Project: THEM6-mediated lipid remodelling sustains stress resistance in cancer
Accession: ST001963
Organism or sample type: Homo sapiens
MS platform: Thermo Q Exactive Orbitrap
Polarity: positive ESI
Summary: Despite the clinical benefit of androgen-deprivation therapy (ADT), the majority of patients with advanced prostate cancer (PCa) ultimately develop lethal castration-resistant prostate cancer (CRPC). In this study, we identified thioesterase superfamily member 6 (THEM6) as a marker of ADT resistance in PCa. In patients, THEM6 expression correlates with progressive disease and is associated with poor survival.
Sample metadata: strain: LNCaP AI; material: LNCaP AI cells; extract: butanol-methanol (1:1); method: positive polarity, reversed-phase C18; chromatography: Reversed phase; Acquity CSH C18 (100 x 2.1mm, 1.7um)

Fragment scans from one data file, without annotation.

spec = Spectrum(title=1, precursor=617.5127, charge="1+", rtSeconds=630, mz_array=[115.7676, 149.5307, 300.7481, 393.6486, 617.5116], intensity_array=[26, 22, 24, 23, 1000])

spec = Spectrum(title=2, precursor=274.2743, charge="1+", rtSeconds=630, mz_array=[108.0397, 134.9696, 274.2741], intensity_array=[8, 8, 1000])

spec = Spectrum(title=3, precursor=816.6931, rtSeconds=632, mz_array=[86.0963, 184.0733, 185.0769, 186.0777], intensity_array=[23, 1000, 34, 22])

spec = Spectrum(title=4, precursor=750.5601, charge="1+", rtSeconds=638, mz_array=[88.1122], intensity_array=[1000])

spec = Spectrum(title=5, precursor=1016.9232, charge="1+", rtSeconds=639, mz_array=[122.8517, 220.9216, 236.2365, 264.2688, 333.2021, 535.7790, 666.2518, 807.4816, 858.5975], intensity_array=[54, 59, 60, 1000, 54, 55, 56, 59, 59])

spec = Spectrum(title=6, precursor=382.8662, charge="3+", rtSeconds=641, mz_array=[142.9481, 164.9301, 244.8966, 262.9070, 266.8783, 284.8889, 346.8445, 364.8545, 382.8656], intensity_array=[87, 644, 50, 191, 441, 1000, 45, 65, 28])

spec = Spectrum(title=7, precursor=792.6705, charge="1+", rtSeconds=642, mz_array=[184.0737, 185.0776, 186.0799, 193.1872, 262.2535, 264.2683, 380.1550, 433.0335, 578.0826, 612.5993, 792.6650], intensity_array=[527, 118, 94, 92, 1000, 649, 87, 81, 85, 100, 136])

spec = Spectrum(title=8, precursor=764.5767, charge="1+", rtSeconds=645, mz_array=[102.1278, 244.7743, 252.1647, 361.1791, 634.8398], intensity_array=[1000, 50, 44, 44, 49])

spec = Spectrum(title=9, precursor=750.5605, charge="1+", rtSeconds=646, mz_array=[88.1121], intensity_array=[1000])

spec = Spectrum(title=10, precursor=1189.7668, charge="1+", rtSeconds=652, mz_array=[138.0427, 145.8634, 209.2575, 256.9594, 261.1583, 274.9687, 339.2894, 373.3526, 574.3807, 577.5202, 604.4298, 613.2458, 851.4727, 959.0750], intensity_array=[59, 64, 68, 110, 76, 1000, 504, 69, 82, 582, 68, 511, 378, 80])

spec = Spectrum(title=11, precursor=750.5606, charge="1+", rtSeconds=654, mz_array=[88.1122, 239.0280, 321.8292, 447.9901], intensity_array=[1000, 20, 20, 20])

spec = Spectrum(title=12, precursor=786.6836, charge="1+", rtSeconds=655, mz_array=[67.0835, 87.9343, 156.0158, 184.0735, 266.2833, 284.2937, 289.8114, 302.3069, 321.8202, 337.9704, 379.8236, 598.2639, 606.6195, 606.7859, 624.6260], intensity_array=[39, 43, 44, 496, 59, 174, 54, 66, 46, 45, 53, 60, 1000, 49, 245])

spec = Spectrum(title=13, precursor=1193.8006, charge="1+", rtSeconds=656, mz_array=[95.0860, 121.1023, 181.8094, 206.0040, 219.9761, 265.2521, 339.2892, 603.5350, 885.4439, 955.5780, 1017.2117], intensity_array=[59, 52, 41, 48, 54, 76, 1000, 903, 63, 49, 62])

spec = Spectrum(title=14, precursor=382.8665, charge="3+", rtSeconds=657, mz_array=[142.9481, 164.9301, 244.8959, 262.9067, 266.8784, 284.8889, 346.8442, 364.8565, 382.8661], intensity_array=[81, 646, 52, 175, 388, 1000, 32, 53, 34])

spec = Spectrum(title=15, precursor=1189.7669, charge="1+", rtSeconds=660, mz_array=[195.0026, 256.9588, 274.9686, 339.2896, 441.2389, 577.5208, 587.2335, 595.2444, 613.2523, 1189.7544], intensity_array=[22, 125, 165, 155, 27, 208, 32, 123, 1000, 111])

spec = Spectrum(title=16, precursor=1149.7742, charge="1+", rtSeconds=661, mz_array=[95.0859, 214.1679, 339.2903, 577.5193, 606.1445], intensity_array=[39, 37, 56, 1000, 45])

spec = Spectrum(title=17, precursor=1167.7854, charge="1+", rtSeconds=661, mz_array=[81.0699, 95.0856, 109.1010, 239.2371, 265.2533, 339.2895, 577.5197, 603.5322], intensity_array=[36, 65, 32, 39, 20, 121, 1000, 56])

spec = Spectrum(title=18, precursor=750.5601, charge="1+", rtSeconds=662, mz_array=[88.1122, 91.3669, 216.8230, 255.3637], intensity_array=[1000, 76, 20, 22])

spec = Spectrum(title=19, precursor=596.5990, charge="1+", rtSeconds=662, mz_array=[65.8960, 85.9141, 214.1352, 251.3084, 266.2843, 274.2754, 284.2945, 302.3058, 312.3270, 327.7022, 386.2788, 563.6860, 578.5840, 596.6012], intensity_array=[108, 152, 133, 163, 175, 203, 1000, 272, 196, 141, 148, 167, 917, 970])

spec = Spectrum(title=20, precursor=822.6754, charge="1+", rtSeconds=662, mz_array=[134.8305, 184.0735, 318.9556, 564.6729, 672.3576, 807.9442], intensity_array=[20, 1000, 28, 27, 30, 28])

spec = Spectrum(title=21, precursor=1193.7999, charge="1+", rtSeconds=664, mz_array=[95.0857, 109.1016, 135.1167, 265.2526, 339.2882, 603.5352, 604.5415], intensity_array=[68, 31, 25, 92, 157, 1000, 27])

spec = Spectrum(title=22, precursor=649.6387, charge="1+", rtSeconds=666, mz_array=[57.0340, 59.9737, 77.9441, 102.1376, 174.0972, 282.2803, 426.2656, 600.4071, 631.6203], intensity_array=[78, 92, 74, 97, 111, 127, 110, 107, 1000])

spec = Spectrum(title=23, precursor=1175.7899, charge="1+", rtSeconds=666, mz_array=[87.9359, 164.1981, 208.8130, 261.8429, 265.2527, 339.2911, 371.6935, 408.0083, 548.4431, 603.5355, 1092.2806], intensity_array=[62, 70, 61, 72, 67, 94, 65, 76, 71, 1000, 84])

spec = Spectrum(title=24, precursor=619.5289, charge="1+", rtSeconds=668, mz_array=[288.7714, 386.1932, 407.6555, 619.5273], intensity_array=[21, 21, 20, 1000])

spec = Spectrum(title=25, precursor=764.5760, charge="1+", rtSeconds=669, mz_array=[74.0748, 76.9407, 102.1279, 157.8130, 262.8474, 275.3268, 511.5691, 577.6884, 594.0925, 656.3005, 709.0814, 747.7062], intensity_array=[40, 47, 1000, 40, 42, 44, 48, 47, 49, 46, 53, 49])

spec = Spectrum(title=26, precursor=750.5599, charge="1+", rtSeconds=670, mz_array=[88.1122, 709.3736], intensity_array=[1000, 92])

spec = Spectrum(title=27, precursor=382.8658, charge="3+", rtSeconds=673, mz_array=[142.9484, 164.9301, 244.8966, 262.9066, 266.8784, 284.8888, 346.8456, 364.8548, 382.8653], intensity_array=[89, 619, 62, 182, 440, 1000, 43, 60, 28])

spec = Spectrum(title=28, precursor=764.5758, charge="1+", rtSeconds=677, mz_array=[60.0811, 62.9584, 88.9733, 102.1279, 209.1258, 517.4697], intensity_array=[42, 34, 38, 1000, 38, 48])

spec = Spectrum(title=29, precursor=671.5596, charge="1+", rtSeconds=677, mz_array=[127.8806, 479.0880, 541.6999, 671.5538], intensity_array=[76, 76, 77, 1000])

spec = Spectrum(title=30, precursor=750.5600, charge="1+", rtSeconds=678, mz_array=[88.1122, 102.1277], intensity_array=[1000, 30])
